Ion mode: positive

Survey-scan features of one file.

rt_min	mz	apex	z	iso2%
8.57	249.957	1.8e5	-	-
8.62	204.967	1.1e6	-	-
8.62	201.976	4.4e5	-	-
8.62	202.951	2.4e5	-	-
8.62	309.131	1.9e5	-	-
8.67	352.100	5.0e5	-	-
8.67	255.232	4.1e5	-	-
8.67	275.978	3.8e5	-	-
8.67	195.912	2.3e5	-	-
8.67	210.170	2.2e5	-	-
8.67	267.247	2.1e5	-	-
8.73	209.981	6.1e5	-	-
8.73	201.976	4.4e5	-	-
8.73	461.362	2.9e5	-	-
8.73	228.007	2.8e5	-	-
8.73	172.977	2.4e5	-	-
8.73	318.853	2.4e5	-	-
8.73	395.220	2.1e5	-	-
8.73	300.290	1.8e5	-	-
8.73	259.015	1.8e5	-	-
8.78	199.987	1.1e6	-	-
8.78	217.003	8.6e5	-	-
8.78	230.982	4.9e5	-	-
8.78	196.017	4.5e5	-	-
8.78	200.996	4.1e5	-	-
8.78	173.030	3.0e5	-	-
8.78	252.954	2.7e5	-	-
8.78	191.001	2.4e5	-	-
8.83	145.456	1.2e6	-	-
8.83	438.218	8.9e5	-	-
8.83	235.980	8.6e5	-	-
8.83	186.981	8.5e5	-	-
8.83	311.886	7.8e5	-	-
8.83	226.012	7.5e5	-	-
8.83	191.978	6.8e5	-	-
8.83	215.125	6.1e5	-	-
8.83	187.960	4.3e5	-	-
8.83	197.992	3.2e5	-	-
8.83	241.884	3.0e5	-	-
8.83	193.143	2.9e5	-	-
8.83	171.993	2.5e5	-	-
8.83	199.975	2.5e5	-	-
8.83	277.960	1.5e5	-	-
8.88	207.985	8.5e5	-	-
8.88	204.967	6.5e5	-	-
8.88	284.911	5.3e5	-	-
8.88	237.942	4.9e5	-	-
8.88	234.943	4.8e5	-	-
8.88	225.996	4.4e5	-	-
8.88	209.661	2.7e5	-	-
8.88	272.258	2.6e5	-	-
8.88	421.835	2.4e5	-	-
8.88	202.078	2.3e5	-	-
8.88	200.972	1.8e5	-	-
8.88	239.200	1.4e5	-	-
8.94	145.455	1.3e6	-	-
8.94	182.190	6.1e5	-	-
8.94	209.981	5.8e5	-	-
8.94	249.970	4.4e5	-	-
8.99	304.932	9.8e5	-	-
8.99	223.988	8.1e5	-	-
8.99	199.029	7.8e5	-	-
8.99	331.885	6.5e5	-	-
8.99	286.921	5.0e5	-	-
8.99	238.935	4.6e5	-	-
8.99	262.987	3.7e5	-	-
8.99	348.122	3.3e5	-	-
8.99	230.982	3.3e5	-	-
8.99	237.170	2.1e5	-	-
8.99	316.913	1.7e5	-	-
8.99	138.983	1.6e5	-	-
9.04	444.093	1.2e6	-	-
9.04	186.956	1.2e6	-	-
9.04	215.125	6.5e5	-	-
9.04	397.191	5.2e5	-	-
9.04	283.263	4.1e5	-	-
9.04	232.967	3.5e5	-	-
9.04	141.958	3.4e5	-	-
9.04	278.968	3.3e5	-	-
9.04	421.322	2.5e5	-	-
9.04	245.136	2.4e5	-	-
9.04	181.014	1.9e5	-	-
9.04	332.978	1.8e5	-	-
9.04	145.454	1.4e5	-	-
9.09	272.043	7.0e5	-	-
9.09	214.003	5.7e5	-	-
9.09	279.159	5.2e5	-	-
9.09	255.232	4.5e5	-	-
9.09	245.993	3.8e5	-	-
9.09	349.071	3.6e5	-	-
9.09	200.996	2.5e5	-	-
9.09	208.944	2.4e5	-	-
9.09	188.979	1.8e5	-	-
9.09	311.294	1.5e5	-	-
9.15	225.987	1.1e6	-	-
9.15	345.091	8.3e5	-	-
9.15	182.190	6.6e5	-	-
9.15	434.852	2.4e5	-	-
9.15	279.962	2.2e5	-	-
9.15	250.954	1.7e5	-	-
9.15	305.931	1.4e5	-	-
9.20	349.183	9.7e5	-	-
9.20	344.594	9.5e5	-	-
9.20	327.201	6.9e5	-	-
9.20	232.980	3.6e5	-	-
9.20	369.160	2.4e5	-	-
9.25	182.190	4.9e5	-	-
9.25	382.869	4.6e5	-	-
9.25	241.216	3.3e5	-	-
9.25	199.975	2.8e5	-	-
9.30	217.003	9.3e5	-	-
9.30	158.961	6.2e5	-	-
9.30	193.143	3.9e5	-	-
9.30	213.110	3.0e5	-	-
9.30	210.170	2.5e5	-	-
9.36	180.990	3.4e5	-	-
9.36	198.001	2.2e5	-	-
9.36	141.958	2.1e5	-	-
9.36	185.989	1.5e5	-	-
9.41	162.558	1.3e6	-	-
9.41	108.372	6.6e5	-	-
9.41	344.134	3.9e5	-	-
9.46	288.049	1.2e6	-	-
9.46	307.562	1.1e6	-	-
9.46	195.065	1.0e6	-	-
9.46	378.024	1.0e6	-	-
9.46	325.106	6.9e5	-	-
9.46	162.556	6.8e5	-	-
9.46	289.047	5.2e5	-	-
9.46	194.057	5.1e5	-	-
9.46	285.567	4.5e5	-	-
9.46	195.065	4.0e5	-	-
9.46	289.092	3.6e5	-	-
9.46	196.046	3.2e5	-	-
9.46	234.096	2.1e5	-	-
9.51	299.576	8.2e5	-	-
9.51	271.074	7.8e5	-	-
9.51	388.254	6.4e5	-	-
9.51	145.449	4.6e5	-	-
9.57	586.083	1.2e6	-	-
9.57	169.977	1.1e6	-	-
9.62	145.450	1.2e6	-	-
9.62	420.319	1.1e6	-	-
9.62	204.967	1.0e6	-	-
9.62	314.916	1.0e6	-	-
9.62	304.932	9.7e5	-	-
9.62	234.943	6.1e5	-	-
9.62	235.980	6.1e5	-	-
9.62	340.139	5.2e5	-	-
9.62	195.993	5.0e5	-	-
9.62	225.996	4.4e5	-	-
9.62	200.991	3.4e5	-	-
9.62	173.030	3.3e5	-	-
9.62	292.060	2.4e5	-	-
9.62	241.216	2.3e5	-	-
9.62	257.928	2.2e5	-	-
9.67	217.003	8.5e5	-	-
9.67	223.988	7.9e5	-	-
9.67	391.284	7.8e5	1	-
9.67	226.012	5.5e5	-	-
9.67	271.964	4.7e5	-	-
9.67	184.961	4.4e5	-	-
9.67	404.155	3.4e5	-	-
9.67	230.982	3.1e5	-	-
9.67	180.990	2.8e5	-	-
9.67	181.988	2.8e5	-	-
9.67	262.987	2.1e5	-	-
9.67	275.970	2.0e5	-	-
9.72	393.210	1.2e6	-	-
9.72	303.884	1.0e6	-	-
9.72	189.980	1.0e6	-	-
9.72	371.228	9.6e5	-	-
9.72	266.244	9.2e5	1	-
9.72	257.968	7.7e5	-	-
9.72	154.990	5.5e5	-	-
9.72	193.143	5.4e5	-	-
9.72	237.938	5.2e5	-	-
9.72	259.151	3.9e5	-	-
9.72	210.170	3.7e5	-	-
9.72	209.981	3.2e5	-	-
9.72	249.970	3.2e5	-	-
9.72	285.962	2.7e5	-	-
9.72	186.058	2.3e5	-	-
9.72	241.884	2.3e5	-	-
9.72	171.993	2.0e5	-	-
9.72	228.980	1.9e5	-	-
9.72	215.983	1.9e5	-	-
9.78	225.987	8.7e5	-	-
9.78	158.003	6.4e5	-	-
9.78	204.967	6.1e5	-	-
9.78	286.881	5.1e5	-	-
9.78	145.449	2.7e5	-	-
9.78	202.078	2.6e5	-	-
9.78	352.908	2.3e5	-	-
9.78	209.661	2.1e5	-	-
9.78	286.906	1.9e5	-	-
9.78	156.991	1.7e5	-	-
9.83	177.055	5.8e5	-	-
9.83	158.961	4.3e5	-	-
9.83	187.960	3.6e5	-	-
9.83	296.905	2.8e5	-	-
9.83	217.107	2.3e5	-	-
9.83	145.449	2.0e5	-	-
9.83	382.869	2.0e5	-	-
9.88	145.447	1.1e6	-	-
9.88	266.244	9.4e5	-	-
9.88	189.980	8.9e5	-	-
9.88	264.934	8.1e5	-	-
9.88	235.980	4.8e5	-	-
9.88	232.980	2.6e5	-	-
9.88	167.013	1.8e5	-	-
9.99	145.448	1.2e6	-	-
9.99	207.137	7.0e5	-	-
10.04	287.055	9.9e5	-	-
10.04	241.577	8.9e5	-	-
10.04	399.090	5.9e5	-	-
10.09	344.093	9.5e5	-	-
10.14	201.976	3.4e5	-	-
10.14	199.997	3.3e5	-	-
10.14	139.988	2.4e5	-	-
10.14	258.886	2.2e5	-	-
10.20	259.151	9.8e5	-	-
10.20	141.958	3.4e5	-	-
10.20	203.971	1.9e5	-	-
10.25	154.990	6.2e5	-	-
10.25	158.003	5.5e5	-	-
10.25	332.893	3.3e5	-	-
10.25	183.988	3.3e5	-	-
10.25	466.249	2.5e5	-	-
10.25	237.941	2.1e5	-	-
10.30	373.128	1.0e6	-	-
10.30	237.170	9.6e5	-	-
10.30	266.244	7.5e5	-	-
10.30	371.206	5.5e5	-	-
10.30	412.121	4.9e5	-	-
10.30	241.216	2.7e5	-	-
10.30	289.905	1.9e5	-	-
10.30	145.447	1.9e5	-	-
10.30	214.090	1.5e5	-	-
10.35	207.985	1.0e6	-	-
10.35	406.244	9.9e5	-	-
10.35	304.932	9.9e5	-	-
10.35	309.937	8.5e5	-	-
10.35	217.003	7.2e5	-	-
10.35	411.199	6.5e5	-	-
10.35	191.978	5.1e5	-	-
10.35	271.964	4.8e5	-	-
10.35	184.961	4.1e5	-	-
10.35	255.232	3.1e5	-	-
10.35	209.153	2.9e5	-	-
10.35	238.935	2.5e5	-	-
10.35	139.988	1.8e5	-	-
10.41	189.980	9.6e5	-	-
10.41	228.986	9.6e5	1	42
10.41	204.967	9.3e5	-	-
10.41	235.980	6.0e5	-	-
10.41	113.992	4.8e5	-	-
10.41	199.996	3.0e5	-	-
10.41	306.892	3.0e5	-	-
10.41	249.957	2.5e5	-	-
10.46	234.943	5.9e5	-	-
10.46	214.003	5.7e5	-	-
10.46	187.960	4.2e5	-	-
10.46	209.981	3.3e5	-	-
10.46	285.962	2.8e5	-	-
10.51	184.986	1.3e6	-	-
10.51	459.280	1.1e6	-	-
10.51	201.976	3.6e5	-	-
10.56	145.445	1.0e6	-	-
10.56	257.968	6.4e5	-	-
10.56	227.984	2.2e5	-	-
10.56	279.909	1.9e5	-	-
10.56	176.013	1.7e5	-	-
10.62	420.319	1.2e6	-	-
10.62	145.445	1.1e6	-	-
10.62	303.884	1.1e6	-	-
10.62	158.003	4.6e5	-	-
10.62	224.012	4.3e5	-	-
10.62	225.996	3.5e5	-	-
10.62	382.869	3.1e5	-	-
10.62	200.996	2.9e5	-	-
10.62	180.990	2.9e5	-	-
10.62	200.991	2.9e5	-	-
10.62	215.125	2.6e5	-	-
10.62	211.004	2.5e5	-	-
10.62	188.978	2.1e5	-	-
10.62	257.928	1.9e5	-	-
10.67	304.932	7.9e5	-	-
10.67	225.987	7.3e5	-	-
10.67	235.980	7.2e5	-	-
10.67	223.988	7.2e5	-	-
10.67	438.218	5.8e5	-	-
10.67	397.191	4.9e5	-	-
10.67	184.985	4.8e5	-	-
10.67	245.993	3.8e5	-	-
10.67	286.881	3.8e5	-	-
10.67	173.030	3.6e5	-	-
10.67	199.975	3.6e5	-	-
10.67	189.979	3.1e5	-	-
10.67	141.959	3.0e5	-	-
10.67	208.944	2.0e5	-	-
10.67	243.120	1.8e5	-	-
10.72	189.980	1.0e6	-	-
10.72	230.982	3.9e5	-	-
10.77	188.128	1.9e5	-	-
10.83	520.333	9.5e5	-	-
10.83	158.003	2.2e5	-	-
10.88	482.124	7.9e5	-	-
11.04	169.977	1.2e6	-	-
11.04	228.986	6.3e5	-	-
11.04	225.987	5.4e5	-	-
11.04	158.961	4.5e5	-	-
11.09	243.120	2.1e5	-	-
11.14	217.003	6.3e5	-	-
11.14	559.130	5.0e5	-	-
11.14	234.943	3.1e5	-	-
11.19	251.185	7.6e5	-	-
11.19	186.981	7.5e5	-	-
11.19	271.151	3.5e5	-	-
11.19	211.004	3.0e5	-	-
11.19	245.993	2.9e5	-	-
11.19	327.947	1.9e5	-	-
11.19	203.056	1.9e5	-	-
11.25	304.932	9.0e5	-	-
11.25	214.003	6.7e5	-	-
11.25	255.232	3.3e5	-	-
11.25	158.003	3.3e5	-	-
11.25	199.975	3.2e5	-	-
11.25	217.107	2.8e5	-	-
11.25	332.893	2.8e5	-	-
11.25	200.996	2.7e5	-	-
11.25	286.921	2.4e5	-	-
11.25	234.133	2.3e5	-	-
11.30	228.986	9.0e5	-	-
11.30	264.933	7.8e5	-	-
11.30	266.244	7.7e5	-	-
11.30	262.987	7.0e5	-	-
11.30	300.144	6.3e5	-	-
11.30	397.191	6.1e5	-	-
11.30	257.968	5.9e5	-	-
11.30	154.990	5.9e5	-	-
11.30	311.886	5.0e5	-	-
11.30	113.992	4.9e5	-	-
11.30	191.978	4.7e5	-	-
11.30	201.976	4.4e5	-	-
11.30	224.012	4.3e5	-	-
11.30	184.961	4.2e5	-	-
11.30	209.981	4.1e5	-	-
11.30	230.982	3.6e5	-	-
11.30	187.959	3.4e5	-	-
11.30	239.089	2.9e5	-	-
11.30	259.016	2.4e5	-	-
11.30	313.884	2.3e5	-	-
11.30	197.992	1.5e5	-	-
11.35	145.441	9.4e5	-	-
11.35	225.987	8.4e5	-	-
11.35	217.003	6.8e5	-	-
11.35	226.012	5.4e5	-	-
11.35	245.993	3.7e5	-	-
11.35	195.993	3.3e5	-	-
11.35	332.893	3.3e5	-	-
11.35	229.141	3.1e5	-	-
11.35	259.050	2.3e5	-	-
11.40	214.004	8.7e5	-	-
11.40	189.980	8.6e5	-	-
11.40	271.152	8.1e5	-	-
11.40	283.263	3.1e5	-	-
11.40	269.247	1.8e5	-	-
11.46	184.986	1.1e6	-	-
11.46	348.122	6.6e5	-	-
11.46	331.029	4.1e5	-	-
11.46	327.948	3.9e5	-	-
11.46	173.030	3.8e5	-	-
11.46	249.170	3.2e5	-	-
11.46	266.196	2.9e5	-	-
11.51	341.138	7.4e5	-	-
11.51	309.937	6.4e5	-	-
11.51	433.331	5.0e5	-	-
11.51	286.881	4.7e5	-	-
11.51	158.961	4.5e5	-	-
11.51	382.869	3.2e5	-	-
11.51	275.978	3.1e5	-	-
11.51	197.992	1.9e5	-	-
11.51	139.988	1.5e5	-	-
11.56	344.093	9.0e5	-	-
11.56	314.916	8.5e5	-	-
11.56	234.943	4.7e5	-	-
11.56	199.997	4.2e5	-	-
11.56	393.220	3.7e5	-	-
11.56	199.975	3.3e5	-	-
11.56	284.911	3.1e5	-	-
11.56	258.887	2.6e5	-	-
11.56	118.470	2.5e5	-	-
11.56	207.159	2.5e5	-	-
11.56	172.977	2.2e5	-	-
11.56	171.993	2.1e5	-	-
11.56	198.001	1.9e5	-	-
11.56	251.181	1.8e5	-	-
11.61	262.987	9.8e5	-	-
11.61	217.107	5.2e5	-	-
